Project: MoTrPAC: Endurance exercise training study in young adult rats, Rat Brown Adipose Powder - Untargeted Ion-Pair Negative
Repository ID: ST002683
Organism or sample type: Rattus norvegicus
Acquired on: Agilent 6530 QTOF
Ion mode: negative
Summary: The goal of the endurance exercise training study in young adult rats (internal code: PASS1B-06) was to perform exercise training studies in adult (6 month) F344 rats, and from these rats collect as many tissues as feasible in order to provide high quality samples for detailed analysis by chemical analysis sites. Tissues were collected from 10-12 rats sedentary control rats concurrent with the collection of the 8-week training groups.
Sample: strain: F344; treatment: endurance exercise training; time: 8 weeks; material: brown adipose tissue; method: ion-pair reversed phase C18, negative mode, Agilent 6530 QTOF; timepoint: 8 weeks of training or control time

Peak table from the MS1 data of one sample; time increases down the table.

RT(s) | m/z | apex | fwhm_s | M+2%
633 | 443.066 | 2.4e3 | 6 | -
633 | 1088.031 | 2.3e3 | 8 | -
634 | 512.115 | 5.0e3 | 6 | -
634 | 874.113 | 4.7e3 | 6 | -
634 | 685.045 | 4.4e3 | 5 | -
634 | 316.921 | 4.3e3 | 26 | -
634 | 883.213 | 4.2e3 | 5 | -
634 | 896.093 | 3.8e3 | 5 | -
634 | 594.049 | 3.1e3 | 7 | -
634 | 795.260 | 3.1e3 | 5 | -
634 | 770.022 | 3.1e3 | 5 | -
634 | 1081.380 | 2.9e3 | 4 | -
634 | 130.945 | 2.9e3 | 9 | -
634 | 981.057 | 2.9e3 | 6 | -
634 | 509.072 | 2.9e3 | 6 | -
634 | 697.925 | 2.5e3 | 13 | -
634 | 1003.055 | 2.5e3 | 6 | -
634 | 530.036 | 2.5e3 | 5 | -
635 | 634.929 | 6.2e3 | 12 | -
635 | 486.876 | 5.2e3 | 10 | -
635 | 401.899 | 5.0e3 | 10 | -
635 | 506.095 | 2.3e3 | 5 | -
636 | 410.144 | 1.2e4 | 5 | -
636 | 612.948 | 1.2e4 | 13 | 5
636 | 719.908 | 6.4e3 | 11 | -
636 | 804.885 | 5.2e3 | 11 | -
636 | 889.862 | 3.6e3 | 10 | -
636 | 550.084 | 3.2e3 | 4 | -
636 | 720.039 | 2.5e3 | 4 | -
636 | 628.915 | 2.4e3 | 11 | -
636 | 1056.947 | 2.3e3 | 10 | -
637 | 347.149 | 7.1e3 | 5 | -
637 | 465.107 | 3.4e3 | 5 | -
637 | 528.973 | 3.4e3 | 13 | -
637 | 549.953 | 3.4e3 | 9 | -
637 | 432.126 | 2.5e3 | 3 | -
638 | 1173.947 | 4.9e3 | 6 | -
638 | 962.900 | 3.2e3 | 6 | -
638 | 871.905 | 2.5e3 | 4 | -
639 | 792.945 | 1.1e4 | 6 | -
639 | 1108.003 | 1.1e4 | 5 | 19
639 | 1129.985 | 9.5e3 | 5 | 12
639 | 1159.060 | 8.2e3 | 5 | 26
639 | 782.133 | 7.8e3 | 5 | -
639 | 1151.969 | 7.2e3 | 5 | -
639 | 877.923 | 6.8e3 | 6 | -
639 | 701.951 | 5.0e3 | 5 | -
639 | 679.968 | 3.1e3 | 5 | -
639 | 1195.931 | 3.0e3 | 6 | -
639 | 786.930 | 2.9e3 | 6 | -
639 | 720.964 | 2.6e3 | 5 | -
639 | 1047.878 | 2.4e3 | 5 | -
640 | 1086.021 | 7.0e3 | 5 | -
641 | 832.100 | 4.1e3 | 7 | -
642 | 1061.065 | 3.9e3 | 9 | -
643 | 976.087 | 7.4e3 | 10 | -
643 | 391.572 | 3.0e3 | 4 | -
643 | 506.089 | 2.6e3 | 7 | -
644 | 885.092 | 4.1e3 | 8 | -
644 | 828.114 | 4.0e3 | 6 | -
644 | 909.663 | 2.6e3 | 5 | -
645 | 1002.201 | 3.0e3 | 5 | -
645 | 593.021 | 2.8e3 | 6 | -
645 | 882.118 | 2.5e3 | 7 | -
646 | 1035.174 | 1.0e4 | 8 | 21
646 | 1057.156 | 3.3e3 | 9 | -
646 | 977.090 | 2.7e3 | 8 | -
647 | 621.038 | 4.9e3 | 6 | -
648 | 934.189 | 3.5e3 | 6 | 31
649 | 482.962 | 4.8e3 | 35 | -
649 | 638.031 | 2.9e3 | 6 | -
650 | 782.134 | 5.3e3 | 7 | -
650 | 889.864 | 2.4e3 | 7 | -
651 | 146.966 | 1.3e4 | 8 | -
651 | 417.120 | 3.8e3 | 6 | -
651 | 804.884 | 2.7e3 | 10 | -
651 | 480.115 | 2.7e3 | 6 | -
652 | 755.074 | 3.0e3 | 5 | -
652 | 590.955 | 2.4e3 | 8 | -
653 | 776.110 | 3.7e3 | 6 | -
653 | 851.044 | 3.5e3 | 5 | -
653 | 873.026 | 2.3e3 | 5 | -
655 | 713.170 | 5.3e3 | 6 | 20
656 | 1023.180 | 6.0e3 | 6 | 34
656 | 628.912 | 4.8e3 | 13 | -
656 | 549.952 | 3.4e3 | 14 | -
656 | 1094.894 | 3.1e3 | 9 | -
656 | 835.040 | 2.8e3 | 9 | -
657 | 603.956 | 1.0e4 | 6 | -
657 | 1065.895 | 1.0e4 | 7 | 13
657 | 606.930 | 9.8e3 | 9 | 9
657 | 558.900 | 5.6e3 | 13 | -
657 | 561.908 | 5.5e3 | 8 | 48
657 | 1068.904 | 5.3e3 | 7 | 51
657 | 739.203 | 3.8e3 | 15 | -
657 | 521.007 | 3.7e3 | 8 | -
657 | 623.922 | 2.6e3 | 8 | -
658 | 1072.911 | 7.1e3 | 7 | 16
658 | 621.913 | 6.2e3 | 9 | -
658 | 590.946 | 3.7e3 | 11 | -
658 | 625.938 | 3.2e3 | 9 | -
658 | 1090.885 | 3.1e3 | 9 | -
658 | 1087.875 | 3.0e3 | 9 | 16
658 | 938.023 | 2.4e3 | 7 | -
659 | 1078.929 | 7.3e3 | 12 | 16
659 | 624.904 | 5.0e3 | 13 | -
659 | 907.093 | 3.3e3 | 7 | -
660 | 1100.911 | 4.0e3 | 11 | -
661 | 634.929 | 6.7e3 | 19 | -
661 | 697.924 | 3.1e3 | 11 | -
661 | 1122.891 | 2.7e3 | 7 | -
662 | 719.907 | 4.2e3 | 17 | -
663 | 824.179 | 2.5e3 | 17 | -
663 | 802.122 | 2.4e3 | 7 | -
663 | 780.140 | 2.4e3 | 7 | -
664 | 462.191 | 5.9e3 | 12 | -
664 | 804.885 | 3.4e3 | 14 | -
664 | 770.097 | 2.5e3 | 7 | -
664 | 889.862 | 2.5e3 | 14 | -
670 | 749.925 | 3.7e3 | 10 | 16
670 | 316.922 | 2.7e3 | 12 | -
672 | 194.989 | 6.2e3 | 7 | -
672 | 187.007 | 5.1e3 | 4 | -
672 | 401.899 | 3.6e3 | 13 | -
672 | 178.977 | 2.7e3 | 5 | -
672 | 459.194 | 2.5e3 | 8 | 28
672 | 128.950 | 2.3e3 | 9 | -
673 | 115.921 | 9.6e3 | 11 | -
673 | 100.934 | 7.3e3 | 11 | -
673 | 571.854 | 3.6e3 | 13 | -
673 | 656.832 | 3.1e3 | 10 | -
673 | 133.924 | 2.5e3 | 7 | -
673 | 379.297 | 2.4e3 | 6 | -
674 | 800.145 | 1.1e4 | 6 | -
674 | 395.149 | 4.8e3 | 11 | -
674 | 486.876 | 4.5e3 | 14 | -
674 | 741.810 | 3.1e3 | 10 | -
674 | 823.124 | 2.8e3 | 6 | -
674 | 822.126 | 2.7e3 | 6 | -
675 | 1042.223 | 9.6e3 | 5 | 22
675 | 63.993 | 5.6e3 | 9 | -
675 | 951.134 | 4.7e3 | 6 | 22
675 | 116.928 | 4.0e3 | 11 | -
675 | 241.011 | 3.8e3 | 7 | -
675 | 1064.205 | 2.5e3 | 6 | -
675 | 162.983 | 2.5e3 | 7 | -
676 | 1146.069 | 6.5e3 | 12 | 34
676 | 161.914 | 4.7e3 | 9 | -
676 | 62.988 | 3.7e3 | 12 | -
676 | 125.984 | 2.5e3 | 9 | -
677 | 561.541 | 4.0e3 | 10 | -
677 | 126.989 | 3.2e3 | 11 | -
678 | 1097.632 | 7.3e3 | 6 | -
678 | 226.995 | 3.7e3 | 11 | -
679 | 207.012 | 7.7e3 | 5 | -
679 | 1109.124 | 6.6e3 | 7 | 31
679 | 165.979 | 2.9e3 | 6 | -
679 | 1121.149 | 2.4e3 | 6 | -
680 | 1093.659 | 1.3e4 | 7 | 9
680 | 546.075 | 7.8e3 | 7 | -
680 | 1127.098 | 7.2e3 | 9 | 60
680 | 1108.623 | 2.6e3 | 7 | 44
681 | 1104.147 | 9.0e3 | 11 | -
681 | 1131.103 | 4.8e3 | 9 | 40
681 | 1115.641 | 4.0e3 | 7 | -
681 | 1153.090 | 2.8e3 | 9 | -
682 | 1014.151 | 8.4e3 | 7 | 28
682 | 1036.133 | 4.7e3 | 6 | -
682 | 940.621 | 3.3e3 | 4 | -
682 | 1149.085 | 3.0e3 | 7 | 52
683 | 951.613 | 2.6e3 | 4 | -
684 | 895.045 | 1.2e4 | 6 | 17
684 | 873.065 | 1.2e4 | 6 | 17
684 | 810.070 | 1.1e4 | 6 | 11
684 | 852.141 | 7.1e3 | 6 | 11
684 | 1065.000 | 4.0e3 | 6 | -
684 | 612.947 | 3.3e3 | 24 | -
684 | 874.117 | 3.2e3 | 6 | -
685 | 1156.055 | 4.4e3 | 7 | 29
685 | 1149.979 | 2.9e3 | 6 | -
685 | 798.096 | 2.3e3 | 5 | -
686 | 1125.121 | 1.0e4 | 6 | -
686 | 1147.104 | 5.4e3 | 6 | 29
686 | 1169.089 | 2.9e3 | 7 | -
687 | 551.070 | 4.8e3 | 6 | -
687 | 415.213 | 2.7e3 | 4 | -
688 | 339.302 | 3.0e3 | 11 | -
689 | 402.297 | 6.0e3 | 8 | -
689 | 399.322 | 5.9e3 | 9 | -
689 | 560.275 | 3.7e3 | 6 | -
689 | 685.134 | 2.6e3 | 6 | -
689 | 549.169 | 2.6e3 | 6 | -
689 | 846.064 | 2.4e3 | 7 | 31
690 | 937.057 | 7.7e3 | 6 | 14
690 | 915.078 | 7.2e3 | 5 | 14
690 | 852.087 | 6.4e3 | 5 | -
690 | 1022.037 | 4.6e3 | 7 | 20
690 | 1107.015 | 3.7e3 | 7 | -
690 | 1191.991 | 2.4e3 | 7 | -
691 | 471.157 | 3.7e3 | 5 | -
691 | 432.181 | 2.6e3 | 7 | -
692 | 1055.348 | 3.5e3 | 4 | 23
693 | 366.265 | 1.1e4 | 6 | -
693 | 369.241 | 2.6e3 | 6 | -
694 | 919.023 | 2.5e3 | 8 | -
695 | 637.287 | 5.8e3 | 6 | -
695 | 818.012 | 4.8e3 | 8 | -
696 | 866.157 | 3.3e3 | 8 | 17
696 | 818.513 | 2.3e3 | 8 | -
699 | 1166.153 | 3.9e3 | 7 | 32
700 | 1144.170 | 8.3e3 | 6 | 22
700 | 560.591 | 4.2e3 | 6 | -
700 | 343.260 | 3.6e3 | 6 | -
700 | 1188.133 | 2.5e3 | 7 | 24
701 | 477.184 | 7.1e3 | 5 | -
702 | 168.990 | 7.3e3 | 6 | -
704 | 784.150 | 8.5e3 | 5 | 10
704 | 357.312 | 3.1e3 | 9 | -
708 | 756.184 | 5.2e3 | 6 | 14
708 | 485.334 | 3.3e3 | 8 | -
708 | 465.228 | 2.3e3 | 5 | -
710 | 725.118 | 8.9e3 | 9 | -
710 | 259.002 | 2.6e3 | 15 | -
711 | 339.302 | 1.1e4 | 7 | -
711 | 822.134 | 5.2e3 | 6 | -
714 | 180.990 | 2.9e3 | 10 | -
715 | 244.986 | 4.4e3 | 11 | -
717 | 486.877 | 8.3e3 | 35 | -
717 | 996.742 | 4.5e3 | 30 | -
717 | 231.944 | 4.2e3 | 41 | -
717 | 343.260 | 3.6e3 | 9 | -
719 | 911.764 | 5.2e3 | 29 | -
720 | 316.921 | 7.4e3 | 44 | -
720 | 741.809 | 6.9e3 | 32 | -
720 | 1081.720 | 3.8e3 | 21 | -
721 | 880.175 | 2.3e3 | 7 | -
722 | 571.854 | 8.4e3 | 33 | -
722 | 357.312 | 3.4e3 | 9 | -
723 | 656.832 | 7.3e3 | 34 | -
723 | 401.899 | 6.6e3 | 39 | -
723 | 1166.697 | 2.9e3 | 19 | 17
724 | 826.787 | 6.0e3 | 31 | -
726 | 1075.702 | 2.8e3 | 6 | -
727 | 432.271 | 7.4e3 | 8 | -
727 | 143.992 | 3.4e3 | 34 | -
727 | 990.723 | 2.7e3 | 5 | -
727 | 387.026 | 2.6e3 | 10 | -
728 | 299.007 | 7.3e3 | 11 | -
728 | 381.010 | 6.3e3 | 8 | -
728 | 383.985 | 5.3e3 | 11 | -
728 | 463.015 | 3.8e3 | 13 | -
728 | 465.989 | 3.5e3 | 8 | -
728 | 984.708 | 3.0e3 | 17 | -
728 | 209.950 | 2.3e3 | 7 | -
729 | 219.978 | 9.5e3 | 11 | -
729 | 222.953 | 6.0e3 | 13 | -
729 | 386.959 | 2.7e3 | 14 | -
729 | 1069.684 | 2.5e3 | 18 | -
729 | 770.198 | 2.4e3 | 6 | -
730 | 374.994 | 6.0e3 | 8 | -
730 | 301.981 | 5.1e3 | 8 | -
730 | 377.968 | 4.6e3 | 6 | -
730 | 456.998 | 3.7e3 | 10 | -
730 | 474.843 | 3.2e3 | 9 | -
730 | 459.971 | 2.9e3 | 7 | -
731 | 858.130 | 5.3e3 | 6 | 31
731 | 644.798 | 4.1e3 | 12 | -
731 | 559.821 | 3.6e3 | 9 | -
731 | 729.775 | 3.1e3 | 16 | -
731 | 814.753 | 3.0e3 | 16 | -
732 | 310.905 | 6.6e3 | 19 | -
732 | 899.730 | 2.5e3 | 17 | -
733 | 119.036 | 2.6e3 | 8 | -
735 | 395.882 | 7.1e3 | 21 | -
735 | 389.241 | 4.5e3 | 10 | -
736 | 565.838 | 5.8e3 | 39 | -
737 | 480.860 | 4.3e3 | 32 | -
737 | 848.149 | 2.7e3 | 8 | -
739 | 650.815 | 5.4e3 | 40 | -
739 | 430.329 | 4.2e3 | 7 | -
740 | 242.177 | 4.2e3 | 6 | -
740 | 905.747 | 3.3e3 | 49 | -
740 | 386.230 | 2.6e3 | 8 | -
741 | 990.724 | 2.7e3 | 57 | -
741 | 276.993 | 2.7e3 | 18 | -
742 | 210.150 | 8.0e3 | 6 | -
742 | 735.792 | 4.9e3 | 42 | -
742 | 820.770 | 4.1e3 | 34 | -
742 | 343.261 | 3.0e3 | 7 | -
742 | 243.900 | 2.3e3 | 23 | -
743 | 408.056 | 5.2e3 | 6 | -
743 | 1075.701 | 2.9e3 | 14 | -
743 | 311.123 | 2.5e3 | 5 | -
743 | 410.053 | 2.3e3 | 6 | -
744 | 499.189 | 4.5e3 | 6 | -
748 | 414.261 | 1.1e4 | 6 | -
748 | 850.166 | 7.8e3 | 8 | 20
748 | 924.126 | 3.6e3 | 6 | -
748 | 748.155 | 2.8e3 | 5 | -
748 | 1094.081 | 2.7e3 | 6 | -
749 | 1009.105 | 3.2e3 | 6 | -
749 | 308.999 | 2.5e3 | 21 | -
751 | 230.988 | 2.4e3 | 10 | -
753 | 465.014 | 2.3e3 | 11 | -
754 | 514.284 | 3.0e3 | 9 | -
756 | 294.985 | 4.3e3 | 6 | -
757 | 473.018 | 2.4e3 | 10 | -
758 | 573.027 | 2.6e3 | 7 | -
758 | 475.023 | 2.6e3 | 9 | -
758 | 405.017 | 2.3e3 | 53 | -
759 | 512.269 | 1.0e4 | 6 | -
759 | 597.246 | 3.0e3 | 6 | -
759 | 455.018 | 2.8e3 | 14 | -
760 | 454.051 | 3.0e3 | 6 | -
760 | 484.375 | 2.5e3 | 6 | -
761 | 539.036 | 2.4e3 | 14 | -
761 | 625.028 | 2.4e3 | 8 | -
762 | 515.023 | 2.4e3 | 23 | -
762 | 601.033 | 2.4e3 | 12 | -
763 | 591.032 | 3.2e3 | 23 | -
763 | 503.028 | 2.4e3 | 24 | -
764 | 525.282 | 3.9e3 | 5 | -
764 | 563.021 | 3.6e3 | 22 | -
764 | 455.023 | 2.6e3 | 8 | -
764 | 505.028 | 2.4e3 | 18 | -
766 | 329.191 | 6.5e3 | 7 | -
766 | 599.025 | 2.4e3 | 5 | -
766 | 667.033 | 2.4e3 | 23 | -
766 | 392.186 | 3.9e3 | 6 | -
768 | 573.026 | 2.7e3 | 8 | -
768 | 673.032 | 2.5e3 | 6 | -
768 | 1160.679 | 2.4e3 | 62 | -
769 | 391.005 | 2.7e3 | 51 | -
770 | 886.163 | 4.1e3 | 7 | -
770 | 467.022 | 2.7e3 | 14 | -
770 | 523.028 | 2.6e3 | 16 | -
771 | 415.016 | 2.3e3 | 26 | -
772 | 431.288 | 2.7e3 | 7 | -
772 | 425.339 | 2.4e3 | 6 | -
773 | 469.027 | 4.4e3 | 24 | -
773 | 609.030 | 4.0e3 | 29 | -
773 | 591.039 | 3.4e3 | 9 | -
773 | 673.042 | 3.3e3 | 7 | 94
773 | 495.028 | 3.0e3 | 33 | -
773 | 635.041 | 2.9e3 | 15 | -
773 | 665.043 | 2.6e3 | 14 | -
773 | 483.023 | 2.6e3 | 10 | -
774 | 527.031 | 3.6e3 | 28 | -
774 | 587.039 | 3.4e3 | 11 | -
774 | 443.018 | 2.7e3 | 22 | -
774 | 400.245 | 2.7e3 | 5 | -
774 | 449.018 | 2.7e3 | 20 | -
775 | 545.028 | 3.9e3 | 33 | -
775 | 473.013 | 3.7e3 | 23 | -
775 | 437.020 | 3.5e3 | 32 | -
775 | 535.023 | 3.3e3 | 31 | -
775 | 467.015 | 3.1e3 | 33 | -
775 | 401.007 | 3.0e3 | 30 | -
775 | 461.020 | 2.3e3 | 15 | -
776 | 483.018 | 2.8e3 | 8 | -
777 | 505.019 | 4.2e3 | 24 | -
777 | 497.025 | 3.3e3 | 28 | -
777 | 755.048 | 2.3e3 | 16 | -
778 | 713.038 | 2.4e3 | 17 | -
778 | 656.047 | 2.3e3 | 13 | -
779 | 485.018 | 3.4e3 | 11 | -
779 | 477.015 | 3.1e3 | 44 | -
779 | 763.040 | 2.6e3 | 17 | -
779 | 775.041 | 2.3e3 | 17 | -
780 | 558.328 | 6.8e3 | 5 | -
780 | 428.277 | 3.3e3 | 8 | -
780 | 1023.118 | 2.7e3 | 5 | -
780 | 521.029 | 2.7e3 | 39 | -
780 | 431.021 | 2.4e3 | 29 | -
780 | 938.139 | 2.3e3 | 5 | -
781 | 599.023 | 3.9e3 | 6 | -
781 | 501.026 | 3.7e3 | 31 | -
781 | 493.023 | 3.1e3 | 18 | -
782 | 469.022 | 3.6e3 | 19 | -
782 | 493.019 | 3.6e3 | 14 | -
782 | 423.012 | 3.1e3 | 39 | -
782 | 737.039 | 2.9e3 | 16 | -
782 | 441.009 | 2.7e3 | 27 | -
783 | 593.034 | 4.4e3 | 24 | -
784 | 343.260 | 2.9e3 | 7 | -
784 | 447.020 | 2.8e3 | 53 | -
785 | 143.108 | 6.3e3 | 5 | -
785 | 541.032 | 4.3e3 | 18 | -
785 | 542.334 | 3.1e3 | 4 | -
785 | 429.014 | 2.3e3 | 20 | -
786 | 497.022 | 4.1e3 | 30 | 107
786 | 455.016 | 3.6e3 | 41 | -
786 | 401.339 | 3.5e3 | 6 | -
787 | 251.096 | 7.7e3 | 5 | -
787 | 385.271 | 5.8e3 | 6 | -
787 | 513.024 | 3.8e3 | 43 | -
787 | 461.014 | 3.2e3 | 26 | -
787 | 757.047 | 2.6e3 | 9 | -
787 | 827.046 | 2.5e3 | 13 | -
788 | 473.009 | 4.9e3 | 31 | -
